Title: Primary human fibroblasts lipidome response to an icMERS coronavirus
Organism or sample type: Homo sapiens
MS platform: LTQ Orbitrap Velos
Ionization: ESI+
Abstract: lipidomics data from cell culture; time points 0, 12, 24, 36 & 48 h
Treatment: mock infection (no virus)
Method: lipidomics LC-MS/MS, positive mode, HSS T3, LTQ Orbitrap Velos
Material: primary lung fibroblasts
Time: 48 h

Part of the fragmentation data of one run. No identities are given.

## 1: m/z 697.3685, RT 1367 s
105.9602:3 113.1155:3 169.1196:3 173.7955:2 279.1468:2 353.8942:2 393.0866:4 468.5370:2 493.1129:6 525.1780:19 529.7764:3 581.2427:100 610.1797:2 615.3510:2 637.3058:35 659.2897:17

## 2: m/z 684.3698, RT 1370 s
153.8212:2 184.0741:2 198.8438:2 221.0820:3 273.8139:2 276.9718:2 341.0157:4 355.0686:5 359.0271:3 429.0894:5 489.0464:2 527.1893:3 569.3928:3 582.2452:22 583.2487:70 589.5468:2 638.3121:10 639.3118:100 642.5514:2 670.5435:2

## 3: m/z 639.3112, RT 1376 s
337.0235:3 338.0268:3 339.0281:2 393.0864:5 394.0902:7 395.0921:7 470.1194:2 471.1224:3 526.1839:13 527.1866:31 582.2462:22 583.2493:100 639.3125:16

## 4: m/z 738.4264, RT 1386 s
317.7781:44 343.3516:13 367.7557:20 390.2635:35 553.3893:23 570.4767:14 599.1337:16 609.3070:14 620.4484:19 653.3868:69 666.9231:49 672.2078:24 679.7286:45 680.5499:25 693.4974:18 694.3516:31 707.5095:38 708.3145:42 720.6652:100 721.8073:63 727.5782:54 729.9123:13

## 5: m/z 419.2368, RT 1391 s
117.0137:29 181.1116:2 193.0645:18 219.0991:8 221.1265:43 296.3266:2 297.1962:100 323.2190:3 363.1671:7 401.2998:12

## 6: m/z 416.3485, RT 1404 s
135.0856:6 148.0441:6 283.3309:52 284.2674:6 289.3139:6 297.3509:48 327.1906:9 327.9700:6 331.0775:24 332.2496:5 353.2593:8 356.2612:8 358.0991:7 371.2816:11 372.2084:11 374.1847:6 380.3156:10 381.2957:10 386.3280:6 398.4069:52 399.4208:100 407.4363:10

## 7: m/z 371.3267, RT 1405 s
129.1035:8 147.1356:4 177.1297:2 195.0545:2 241.2173:11 259.1735:30 271.2908:5 283.2974:100 287.3033:8 301.3358:3 312.3593:3 315.2897:6 326.4001:3 327.3311:4 329.3969:9 335.2798:3 336.3415:2 352.7799:2 353.4270:32 354.4379:12 355.2503:23 356.3263:3

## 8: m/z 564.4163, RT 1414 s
424.3486:3 480.4088:100 481.3983:20 508.3890:46 509.4791:8 546.3683:6 547.3934:7

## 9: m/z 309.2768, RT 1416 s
95.0518:5 123.1293:12 137.1402:6 155.1385:10 163.2071:5 165.1752:8 175.1459:7 183.1915:11 189.1582:8 191.2139:6 197.1134:6 207.1848:8 211.2393:6 231.1474:8 233.2614:15 235.2827:6 249.2254:13 251.2679:11 253.2829:13 263.3260:8 273.2314:49 291.2538:100

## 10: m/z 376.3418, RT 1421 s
71.0897:4 83.0553:15 94.9783:8 99.0927:5 109.0492:3 111.1266:5 113.0870:35 123.0593:2 125.0988:7 127.1326:2 130.9696:100 139.1092:2 151.1636:3 156.1855:7 167.0374:2 253.2496:2 291.0793:2 310.3872:2 330.2255:3 331.3562:7 341.4215:3 358.3360:16

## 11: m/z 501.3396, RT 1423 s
193.1631:9 207.1618:9 255.1725:13 294.9891:14 343.2125:10 357.2365:8 369.2470:9 371.3001:13 385.3862:8 389.2441:8 401.3713:10 415.1293:8 416.2289:33 438.4202:22 441.3854:21 443.1668:37 445.4152:14 456.3745:18 459.2952:17 465.8495:32 483.3169:51 484.3749:100

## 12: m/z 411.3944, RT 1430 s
225.1593:6 233.2113:7 285.2872:8 303.1711:5 307.1850:6 309.3257:17 333.2488:6 338.0237:6 351.2558:35 352.3481:28 353.3245:12 354.1069:9 355.2223:7 365.4510:13 366.3369:14 369.3336:10 375.4599:6 378.4630:5 385.0389:5 393.3001:100 394.4398:76 403.0557:6

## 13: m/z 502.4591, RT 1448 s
140.0829:11 141.0763:2 251.2416:7 363.4131:32 364.4277:42 365.4286:2 377.3051:15 390.4217:100 391.4264:95 443.3406:24 461.3593:22 485.4949:6 486.3825:9

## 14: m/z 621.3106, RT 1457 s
565.3073:100 566.2808:17

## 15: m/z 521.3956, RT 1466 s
327.2720:7 349.4114:13 373.4091:11 405.2382:7 409.4890:12 414.8668:7 433.3219:10 445.7234:12 447.2756:9 460.3416:11 461.4427:46 463.4777:14 475.4707:12 476.4397:11 478.4154:10 479.5334:7 485.5708:12 486.5370:10 503.4641:100 504.4984:34 510.4883:9 512.6719:12

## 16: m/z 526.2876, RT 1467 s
167.9350:3 184.0515:9 185.0394:3 186.1684:2 463.4657:3 465.3327:100 466.2774:4 507.5679:2 508.4661:82 509.5563:14 518.0712:20

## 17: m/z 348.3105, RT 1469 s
89.1256:24 116.9673:9 133.0485:68 134.0371:8 151.0873:100 152.0658:49 154.1415:8 164.1646:6 185.1495:18 196.1715:6 210.0721:7 229.2058:15 260.2589:11 262.2851:13 276.0683:14 285.1513:28 288.1371:10 290.2784:15 320.3888:14 321.1443:9 330.3753:50 331.3344:22

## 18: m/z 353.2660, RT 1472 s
94.9807:24 97.1193:14 109.0922:44 111.1459:17 123.0175:43 125.1142:15 127.1107:14 137.1377:33 139.1647:13 165.2154:26 179.2046:13 191.1662:44 193.2099:47 205.2596:9 207.1299:8 211.1210:7 233.2846:30 291.3264:8 293.2526:28 309.3451:16 335.3661:100 336.3821:9

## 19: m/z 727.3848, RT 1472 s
103.9460:3 147.1230:3 225.8440:3 267.2347:3 294.8985:4 295.7400:3 353.0078:3 369.1830:29 378.1871:3 417.9383:3 506.8358:4 557.2029:13 613.2681:88 669.3309:100

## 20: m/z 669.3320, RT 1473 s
181.0261:9 245.0937:4 283.1091:3 301.1561:8 313.1198:8 369.1824:68 501.1439:4 557.2065:35 613.2682:100 669.3308:41

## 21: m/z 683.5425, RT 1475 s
341.0264:18 355.0606:20 371.2323:23 416.2618:12 427.3032:14 429.2050:96 441.2867:9 531.4479:10 537.3743:22 571.5059:8 598.6399:11 602.4295:10 607.5611:31 609.5480:21 623.3306:23 624.2763:12 625.5591:13 627.3060:19 638.2791:38 647.5745:16 665.6021:61 666.3654:100

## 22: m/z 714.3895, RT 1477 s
181.0264:4 184.0732:7 301.1562:5 313.1197:3 369.1822:46 557.2065:21 613.2679:100 669.3308:66

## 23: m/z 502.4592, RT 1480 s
140.1321:8 251.2535:2 363.3933:36 389.3901:7 390.4032:100 391.4010:5 484.5399:2 485.5007:4

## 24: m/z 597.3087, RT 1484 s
177.0129:18 251.9411:19 340.1907:17 479.3584:24 505.2641:19 507.3846:27 513.4081:43 519.7133:30 520.4916:19 521.4354:25 523.4026:17 524.3139:20 525.3844:24 534.2926:27 537.2539:44 539.3220:52 541.4008:46 552.4457:23 561.6398:35 579.4775:100 580.4533:46 589.1326:18

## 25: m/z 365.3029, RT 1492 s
97.0446:13 109.1197:4 123.0473:9 149.0470:4 191.1268:4 203.2205:6 205.1808:5 207.2350:8 233.2172:6 243.1487:10 253.0609:6 273.3160:5 289.3568:7 295.3192:4 302.1162:6 305.2648:9 307.3786:11 309.2907:11 318.3405:4 329.2688:7 347.3104:100 348.3972:7

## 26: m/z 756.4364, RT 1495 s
184.0871:7 415.4303:7 462.8824:5 500.3486:5 550.1030:4 594.6667:5 626.7560:5 637.7391:6 639.4256:4 669.4224:100 671.4152:8 683.5060:4 693.2809:6 696.7332:5 697.6030:35 698.6459:6 711.0546:5 712.3770:5 725.9279:6 738.8137:9 739.5273:6 747.7382:18

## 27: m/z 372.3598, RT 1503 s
98.0961:41 114.0455:3 116.0726:3 132.9681:3 198.2092:4 214.2298:3 261.2278:4 283.2632:100 287.1641:23 315.2324:16 354.3657:5

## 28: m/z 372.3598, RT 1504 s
98.1045:32 197.0994:5 209.1036:6 217.1706:5 259.2563:6 268.2047:4 283.2846:96 284.3460:8 287.2008:8 289.2380:6 295.0884:5 312.3364:18 313.2527:6 315.2793:6 316.3071:13 317.2839:5 326.3699:12 327.3347:31 330.2510:6 337.0555:4 356.2023:100 357.2186:10

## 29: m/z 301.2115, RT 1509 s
97.1003:5 107.1144:4 117.0047:3 135.1089:9 163.1197:4 175.1777:18 189.1500:8 202.1214:4 203.2341:12 213.2206:3 217.2625:5 231.2270:5 239.2881:4 241.2368:7 243.2834:12 245.2301:24 259.2763:16 265.2148:7 270.8323:4 273.3080:5 283.2754:100 292.7663:3

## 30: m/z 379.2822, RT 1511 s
123.1467:3 137.0691:4 153.0421:4 163.1939:5 165.0732:3 219.0372:3 221.2390:5 239.1515:6 250.0553:4 317.2038:4 319.3300:39 320.2752:8 321.3146:8 323.3151:19 334.3514:71 335.3433:3 336.2805:4 338.2690:7 360.3069:3 361.3135:100 362.2836:16 370.8741:3

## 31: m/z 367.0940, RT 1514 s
97.0568:5 109.1278:6 123.0313:22 125.1515:4 137.1500:4 163.1777:5 165.1753:5 179.1817:6 181.1381:8 193.1245:6 205.2369:4 207.2367:5 223.2260:4 279.1663:5 307.2321:7 309.0159:100 310.3654:4 311.3129:5 321.3143:4 340.1595:28 349.2422:60 350.1893:5

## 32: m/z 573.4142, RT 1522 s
295.1431:36 300.2516:19 311.1380:15 317.2093:16 317.9976:14 359.3929:15 394.3523:14 457.4466:19 463.3154:22 479.4644:15 489.3774:15 497.5804:14 510.5447:27 513.3078:35 514.3604:45 515.4155:37 528.4468:39 537.8166:25 539.6393:14 546.6150:14 555.5083:100 556.5214:78

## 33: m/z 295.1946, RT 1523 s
81.0324:6 95.1110:7 97.0808:4 111.1174:7 113.0936:9 123.0821:6 125.0118:6 127.0832:4 137.0892:16 139.1729:4 151.1590:15 173.0967:6 177.0481:5 179.1715:15 207.2495:5 221.2043:5 235.2514:9 236.8177:4 250.2281:5 259.2477:6 277.2463:100 278.2343:17

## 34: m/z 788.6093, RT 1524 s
111.1170:2 117.0907:5 131.0702:2 133.0859:38 177.1120:11 184.0734:100 185.0768:3 221.1394:2 227.2007:2 603.5362:2 788.6144:3

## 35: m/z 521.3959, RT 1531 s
237.1552:4 243.0169:4 265.0045:12 339.2467:5 379.3495:4 389.3934:4 395.3808:6 397.2628:5 417.2672:5 422.3124:4 447.3412:5 455.8840:5 461.2763:39 462.3777:13 463.4752:23 476.4927:15 485.4378:9 489.9079:6 503.4670:100 504.4500:43 513.0669:13 521.4026:29

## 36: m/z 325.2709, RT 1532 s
95.0731:2 123.0666:9 125.1075:3 139.1216:2 141.1050:2 149.1407:5 151.1728:3 165.1817:4 167.1676:2 177.2203:3 179.1304:4 193.2414:5 205.2359:7 237.2375:5 247.2528:2 265.2706:11 267.2480:12 269.2881:3 281.3538:3 283.3511:3 289.3152:13 307.2730:100

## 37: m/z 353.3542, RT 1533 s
95.0853:1 97.1010:1 109.1012:2 111.1167:2 123.1168:2 127.1114:1 137.1325:1 149.1323:1 151.1482:2 165.1641:1 167.0693:1 177.1634:1 191.1805:1 193.1950:1 233.2267:1 335.2962:1 335.3302:1 353.3526:100

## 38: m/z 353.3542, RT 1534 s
95.0551:5 109.1070:7 110.9825:10 113.0121:5 123.0576:9 125.1447:4 137.1139:8 151.0295:13 165.1502:8 167.1232:4 179.2132:4 191.1927:8 193.1340:10 207.2345:8 233.1832:4 265.3169:4 293.3403:17 295.3284:22 307.3495:6 317.3573:27 335.3486:100 336.3488:5

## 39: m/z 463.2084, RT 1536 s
207.9736:3 208.9837:3 222.9762:3 223.9783:24 224.9791:100 235.2077:2 459.1767:6 460.1916:5 461.1932:19 463.2099:43

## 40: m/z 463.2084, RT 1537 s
206.9599:7 241.1942:13 301.3036:9 307.3399:7 333.3063:8 375.3775:8 376.3543:8 389.3640:24 390.2620:31 403.4163:27 405.3670:36 417.3663:9 418.4551:7 419.4561:10 422.1600:7 428.3664:7 431.6737:10 444.5010:16 445.4646:100 446.2437:53 460.2996:10 461.3144:8

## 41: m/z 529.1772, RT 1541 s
155.1460:8 249.2055:7 273.1679:5 283.1834:8 323.1993:5 340.0686:16 391.4821:13 408.3843:11 412.2711:4 422.7812:4 439.9317:4 444.3414:8 469.3748:23 471.3907:16 473.3083:7 484.5379:12 487.5163:7 493.4680:6 501.8021:5 508.9498:5 511.3708:82 512.2549:100

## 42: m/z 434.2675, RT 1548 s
98.9841:7 120.9818:13 121.9775:3 122.9898:2 124.9998:18 130.0870:3 137.0009:33 138.9928:32 139.0781:2 148.9881:6 162.0088:100 163.0039:51 178.0274:79 179.0354:56 184.0736:20 220.1443:2 275.1089:2 331.6942:2 366.1345:2 371.0898:2 376.2602:7 412.2517:2

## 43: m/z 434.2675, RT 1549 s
109.0758:5 136.8783:18 161.9723:24 177.9498:100 178.9998:22 321.1456:4 322.0139:5 322.9633:13 323.7917:4 325.0186:5 352.7570:6 356.3513:4 362.3073:3 376.3731:13 388.4723:6 389.4015:18 390.2856:14 392.2575:3 415.6669:14 416.4573:29 417.4122:26 426.1104:7

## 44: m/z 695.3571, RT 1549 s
111.9004:16 131.9575:17 204.8803:17 252.7456:17 301.2132:44 301.6920:17 366.9651:17 367.2092:14 367.2362:15 433.8725:17 437.2150:42 438.2168:58 442.1158:17 506.3545:100 507.3551:23

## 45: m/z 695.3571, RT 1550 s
417.3174:36 437.3304:25 438.3441:76 461.3190:14 505.4290:24 506.4887:92 571.6733:63 577.8029:17 579.5826:28 597.6204:39 607.9133:14 613.5464:50 619.5739:16 634.6289:12 635.6156:39 637.3151:100 639.5032:27 649.4772:15 663.6113:12 677.3773:54 678.6033:27 686.9057:20

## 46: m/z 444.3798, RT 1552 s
165.9398:7 257.2746:11 258.1529:7 301.3051:19 315.1893:8 324.3910:23 325.3650:100 359.2796:23 363.3414:10 367.2849:8 381.4099:17 383.3888:8 384.3876:32 386.3713:20 387.3374:10 388.3327:13 399.2236:12 400.3222:9 426.3326:48 427.3469:37 428.2099:12 435.4562:22

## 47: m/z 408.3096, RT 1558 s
220.1647:16 221.1866:80 222.1795:19 248.2206:7 249.1657:31 250.1903:100 266.1803:75 267.1715:4 278.2503:3 294.2177:5 295.2397:3 348.4315:4 349.2914:3 362.3346:63 363.3008:36 391.4625:7 406.3741:13

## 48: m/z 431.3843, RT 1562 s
95.0386:4 107.0160:4 131.0344:5 147.0820:2 149.0835:5 163.1181:11 173.0904:33 181.1088:3 191.1067:8 198.1759:5 208.1830:4 209.1566:14 226.1899:10 227.1913:4 228.1938:23 244.1459:100 272.2393:4 320.9604:2 386.1746:5 413.4829:2

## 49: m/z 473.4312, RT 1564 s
128.9688:12 165.1099:9 231.1927:15 237.1121:15 239.2223:11 244.2476:11 281.2267:9 291.2488:9 327.3140:10 329.2214:9 372.8117:10 388.9747:19 410.4333:13 413.3224:52 414.4003:9 417.2970:79 418.3348:10 437.3600:28 455.4345:100 456.3536:54 457.3865:16 464.4030:15

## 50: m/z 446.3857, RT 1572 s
100.9714:6 128.9655:7 173.2156:7 177.2065:7 253.2026:5 287.2653:5 307.0744:6 308.2672:5 355.2458:6 361.2660:5 365.2407:7 373.3745:8 383.3646:9 386.2902:9 389.4314:10 401.3343:11 412.8579:6 416.2149:5 429.9488:100 431.1699:6 432.0424:8 437.5186:21

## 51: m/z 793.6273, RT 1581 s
372.2232:19 408.2173:16 413.5035:23 481.4589:13 483.0535:20 489.5116:17 508.4171:12 538.6691:12 549.6161:12 606.6086:24 607.7446:18 608.7801:100 707.6426:27 709.0272:35 711.5676:16 724.0972:12 733.7723:22 735.7156:58 767.4567:16 769.4762:15 775.8660:43 776.8329:31

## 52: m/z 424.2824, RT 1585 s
222.1668:5 237.1544:51 256.2446:4 265.2131:8 266.1980:14 282.1755:7 301.1394:9 327.3710:4 338.9760:10 340.3952:5 347.2838:5 361.2479:6 364.3856:10 366.2358:9 368.1732:7 378.2021:15 379.3773:16 392.3760:5 394.6755:5 406.4337:77 407.3488:100 422.4999:5

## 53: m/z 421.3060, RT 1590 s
165.1682:2 193.0896:7 207.1662:4 239.2169:3 333.2651:5 347.4032:2 358.4022:5 361.2878:9 363.3095:3 365.4172:2 375.4408:3 376.3076:100 377.2087:3 379.3706:3 385.4138:3 403.4227:42 404.3495:7

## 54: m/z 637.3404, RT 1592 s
147.1167:4 165.0312:50 229.0990:6 239.0836:5 241.0624:16 297.1249:26 337.0237:8 353.1876:100 393.0860:11 469.1541:2 525.1594:7 525.2240:20 581.2081:7 581.2869:35 637.3451:15

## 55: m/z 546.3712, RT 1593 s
104.1069:40 133.0911:5 146.9822:10 156.0903:5 165.0471:8 184.1931:5 194.8482:5 228.9100:5 304.1223:4 319.8034:6 331.7191:5 335.8710:5 344.4153:5 352.3193:10 382.1544:6 419.1570:5 487.2791:100

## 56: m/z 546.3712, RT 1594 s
281.1485:5 307.2583:5 327.3242:6 383.3695:12 415.2385:5 433.4402:5 451.3858:5 459.4375:15 461.2757:14 465.5585:5 469.4283:9 483.3733:11 486.3562:15 487.4749:88 488.5363:14 501.6037:22 505.1624:5 510.3499:7 511.6545:6 528.5789:65 529.4593:100 536.4562:20

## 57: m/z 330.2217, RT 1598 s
93.0251:5 130.0714:16 142.1447:7 169.1667:7 171.1519:6 173.1599:5 177.0443:5 191.1977:7 245.1424:11 253.0353:13 253.9267:11 269.7093:13 270.3117:100 272.3132:7 274.2477:9 274.8519:5 294.1677:7 295.1303:6 296.2303:8 312.3446:56 313.3844:31 321.2685:5

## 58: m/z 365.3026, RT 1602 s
95.0477:4 108.9840:7 123.0312:16 151.1389:6 165.0925:5 181.1732:4 191.2282:7 205.2612:5 248.2874:4 249.2154:5 253.1863:4 273.3401:4 295.3266:4 305.3271:4 307.3382:15 309.3534:7 319.2852:4 320.2719:4 323.3048:4 329.3118:17 347.3391:100 348.2611:6

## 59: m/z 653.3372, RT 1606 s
335.1892:2 353.2623:3 367.2929:4 385.2629:4 391.0699:4 447.2643:5 510.4008:3 541.2895:4 568.1841:3 595.4995:3 597.3405:100 598.3868:15 621.4131:7 635.4915:4 636.5590:2

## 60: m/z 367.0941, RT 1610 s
97.0605:8 111.0783:6 123.1205:16 137.0467:11 149.0731:8 151.1544:10 165.1375:12 179.1754:5 191.1689:6 193.2232:7 207.2593:5 267.8993:6 282.1846:5 299.2159:11 307.0668:19 308.2786:6 309.0264:100 321.3879:10 340.0971:32 348.7225:13 349.3716:84 350.3284:5

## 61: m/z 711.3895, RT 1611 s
311.3652:4 327.2869:6 503.7143:8 519.5142:4 533.8395:5 564.6441:11 565.5309:9 570.3610:4 595.5561:5 616.4503:5 625.6490:10 626.4337:12 627.5201:4 638.3962:12 650.4193:6 651.5901:4 653.3537:100 666.6659:6 667.5909:6 693.2241:18 693.8984:13 694.6788:6

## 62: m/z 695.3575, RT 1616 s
371.3081:21 407.2389:26 425.8553:28 427.1852:25 521.4191:19 524.5225:24 571.5812:27 594.5154:100 610.3635:43 611.2968:42 619.5159:35 630.2925:20 635.5139:35 637.4568:92 639.5735:29 652.4070:23 660.6078:23 663.0370:21 670.5704:24 676.8032:50 677.7361:42 678.6202:50

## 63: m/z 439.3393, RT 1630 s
123.0428:2 211.1708:2 239.2031:2 295.2404:3 307.3439:3 313.2060:4 327.1896:3 355.1215:3 363.3230:2 365.3447:5 374.9782:2 377.7134:3 379.2796:12 383.3059:13 391.3816:2 393.4205:2 394.3855:4 395.3191:2 402.7104:3 421.4062:22 422.3147:9 439.3362:100
